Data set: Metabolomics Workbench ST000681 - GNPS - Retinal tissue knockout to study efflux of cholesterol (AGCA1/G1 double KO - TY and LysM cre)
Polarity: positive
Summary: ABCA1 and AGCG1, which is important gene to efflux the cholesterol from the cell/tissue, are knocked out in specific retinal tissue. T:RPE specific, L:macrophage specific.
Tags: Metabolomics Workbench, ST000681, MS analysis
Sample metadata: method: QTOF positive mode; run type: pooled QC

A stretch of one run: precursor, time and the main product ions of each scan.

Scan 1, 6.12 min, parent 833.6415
#m/z	norm. int. (%)
830.9323	10
782.5719	7
185.0755	25
184.0730	100

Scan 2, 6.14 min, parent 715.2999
#m/z	norm. int. (%)
690.5376	100
549.4886	55
184.0730	31

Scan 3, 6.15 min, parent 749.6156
#m/z	norm. int. (%)
749.6116	42
690.5367	100
549.4875	50
184.0728	31

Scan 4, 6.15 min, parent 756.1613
#m/z	norm. int. (%)
749.6158	60
690.5347	100
549.4892	47
184.0730	39

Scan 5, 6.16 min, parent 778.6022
#m/z	norm. int. (%)
772.5292	100
756.5563	6
749.6222	5
720.5533	47
690.5391	8
631.5097	13
623.5042	64
388.2613	16
385.2747	37
184.0726	21

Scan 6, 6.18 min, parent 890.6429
#m/z	norm. int. (%)
854.5707	47
832.5862	100
808.5831	67
795.4943	8
671.4959	7
184.0729	18

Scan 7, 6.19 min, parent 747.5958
#m/z	norm. int. (%)
740.5506	50
722.5184	100
599.5039	25
581.4929	11
364.2642	13
359.2573	28
184.0733	39

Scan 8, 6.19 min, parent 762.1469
#m/z	norm. int. (%)
747.5834	100
740.5473	39
722.5236	66
599.5084	15
581.4950	6
577.5210	5
364.2643	7
359.2578	10
186.0778	6
185.0760	8
184.0734	60

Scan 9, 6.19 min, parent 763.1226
#m/z	norm. int. (%)
761.5815	27
747.5790	100
747.5125	10
740.5612	36
722.5280	60
623.5049	14
599.5161	11
581.4899	6
577.5353	5
577.5106	7
364.2638	6
359.2594	8
187.0784	5
186.0790	12
185.0768	16
184.0735	78

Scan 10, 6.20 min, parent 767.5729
#m/z	norm. int. (%)
762.5955	5
626.5145	100
625.5131	20
624.5090	25

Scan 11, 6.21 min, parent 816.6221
#m/z	norm. int. (%)
816.6188	29
786.5859	20
786.5136	22
758.5716	100
743.4608	5
675.5356	8
645.4847	8
631.5596	9
184.0734	17

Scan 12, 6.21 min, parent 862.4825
#m/z	norm. int. (%)
816.6133	22
816.5574	9
802.4725	17
786.5956	4
786.5117	4
759.4301	6
758.5720	100
675.5357	9
631.5576	9
184.0737	12
